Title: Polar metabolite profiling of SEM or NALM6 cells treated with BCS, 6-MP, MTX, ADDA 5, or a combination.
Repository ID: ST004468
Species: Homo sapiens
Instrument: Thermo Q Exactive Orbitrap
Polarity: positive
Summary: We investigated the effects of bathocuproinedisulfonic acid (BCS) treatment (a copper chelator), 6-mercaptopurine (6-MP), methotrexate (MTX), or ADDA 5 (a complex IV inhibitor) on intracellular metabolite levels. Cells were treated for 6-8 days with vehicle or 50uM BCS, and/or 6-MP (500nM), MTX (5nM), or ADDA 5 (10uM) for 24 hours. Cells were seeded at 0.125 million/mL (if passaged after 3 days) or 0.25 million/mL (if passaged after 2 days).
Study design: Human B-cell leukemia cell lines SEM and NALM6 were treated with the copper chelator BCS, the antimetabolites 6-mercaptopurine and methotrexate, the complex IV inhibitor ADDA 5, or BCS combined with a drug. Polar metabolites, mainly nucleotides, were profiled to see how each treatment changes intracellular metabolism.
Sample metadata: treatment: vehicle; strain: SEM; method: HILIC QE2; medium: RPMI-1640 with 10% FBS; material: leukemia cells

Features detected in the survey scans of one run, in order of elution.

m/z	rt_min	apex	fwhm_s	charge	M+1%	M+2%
101.071	0.07	9.9e5	6	-	-	-
721.506	0.07	3.7e5	8	1	44	-
461.358	0.07	2.6e5	8	-	-	-
89.071	0.07	2.0e5	6	-	-	-
152.082	0.07	1.5e5	5	-	-	-
129.102	0.07	1.5e5	6	-	-	-
75.055	0.07	1.4e5	6	-	-	-
127.050	0.07	1.0e5	9	-	-	-
153.077	0.09	1.2e6	6	-	-	-
125.082	0.09	1.1e6	5	-	-	-
122.071	0.09	7.7e5	5	-	-	-
156.077	0.09	7.3e5	6	-	-	-
120.044	0.09	6.4e5	5	-	-	-
113.071	0.09	6.1e5	5	-	-	-
125.071	0.09	6.0e5	6	-	-	-
136.039	0.09	5.8e5	6	-	-	-
138.066	0.09	5.1e5	5	-	-	-
166.098	0.09	5.0e5	5	-	-	-
126.093	0.09	3.8e5	5	-	-	-
110.071	0.09	3.6e5	5	-	-	-
120.056	0.09	3.5e5	8	-	-	-
95.060	0.09	3.2e5	5	-	-	-
138.055	0.09	2.8e5	6	-	-	-
154.097	0.09	2.6e5	6	-	-	-
74.060	0.09	2.0e5	6	-	-	-
126.066	0.09	2.0e5	5	-	-	-
80.049	0.09	1.8e5	8	-	-	-
84.044	0.09	1.8e5	6	-	-	-
195.136	0.09	1.6e5	8	-	-	-
130.050	0.09	1.4e5	8	-	-	-
147.055	0.09	9.4e4	8	-	-	-
354.987	0.12	9.2e4	14	-	-	-
144.175	0.48	2.1e5	37	1	12	-
237.196	0.82	3.2e5	78	-	-	-
85.076	0.92	1.5e5	12	-	-	-
85.076	1.26	9.2e4	12	-	-	-
182.191	1.33	1.7e5	59	-	-	-
207.018	1.49	9.8e4	73	-	-	-
909.545	1.72	3.5e5	7	1	63	-
884.542	1.72	2.5e5	7	-	-	-
860.542	1.72	1.7e5	7	-	-	-
836.543	1.75	1.2e6	10	1	55	-
840.572	1.75	1.2e6	10	1	49	25
814.559	1.75	8.6e5	12	1	42	-
577.518	1.75	8.0e5	9	1	46	-
605.550	1.75	6.7e5	10	1	44	-
625.518	1.75	4.9e5	12	1	54	-
885.547	1.75	4.6e5	7	1	75	-
603.535	1.75	3.5e5	10	-	-	-
749.529	1.75	3.4e5	16	-	-	-
87.839	1.75	3.2e5	10	-	-	-
816.573	1.75	3.1e5	9	-	-	-
100.509	1.75	3.0e5	10	-	-	-
876.557	1.75	2.7e5	13	-	-	-
932.622	1.75	2.5e5	9	1	50	-
599.503	1.75	2.1e5	7	-	-	-
865.576	1.75	2.0e5	6	1	68	-
863.561	1.75	1.8e5	9	-	-	-
864.571	1.75	1.8e5	6	-	-	-
100.621	1.75	1.6e5	6	-	-	-
575.503	1.75	1.5e5	4	-	-	-
810.525	1.75	1.5e5	7	-	-	-
341.305	1.75	1.4e5	7	-	-	-
387.289	1.75	1.3e5	6	-	-	-
774.541	1.75	1.3e5	7	-	-	-
928.589	1.75	1.2e5	6	-	-	-
902.574	1.77	1.2e6	9	1	52	-
762.527	1.77	1.1e6	12	1	54	-
788.543	1.77	1.0e6	12	1	46	-
885.366	1.77	9.3e5	10	1	54	15
901.344	1.77	3.9e5	7	1	49	-
90.177	1.77	3.6e5	6	-	-	-
918.371	1.77	3.6e5	9	1	84	-
339.289	1.77	2.7e5	23	-	-	-
686.570	1.77	1.9e5	7	-	-	-
653.550	1.77	1.8e5	9	-	-	-
690.281	1.77	1.8e5	6	-	-	-
931.609	1.77	1.3e5	7	-	-	-
654.331	1.80	8.8e5	10	1	34	-
680.479	1.80	8.2e5	12	1	45	-
658.291	1.80	7.8e5	12	1	31	-
676.301	1.80	7.6e5	9	1	43	-
880.587	1.80	6.0e5	13	1	48	-
776.552	1.80	5.2e5	12	1	52	-
87.510	1.80	5.2e5	7	-	-	-
672.271	1.80	3.4e5	15	-	-	-
662.570	1.80	3.3e5	16	-	-	-
878.568	1.80	3.2e5	19	-	-	-
660.555	1.80	3.1e5	9	-	-	-
371.101	1.80	2.8e5	9	-	-	-
786.524	1.80	2.6e5	7	-	-	-
869.372	1.80	2.6e5	7	-	-	-
722.510	1.80	2.4e5	15	-	-	-
81.617	1.80	2.4e5	7	-	-	-
692.295	1.80	2.0e5	9	-	-	-
866.658	1.80	1.5e5	6	-	-	-
538.520	1.82	1.0e6	15	1	49	-
820.620	1.82	9.3e5	19	1	45	-
780.588	1.82	8.5e5	19	1	45	-
800.614	1.82	7.6e5	19	1	50	-
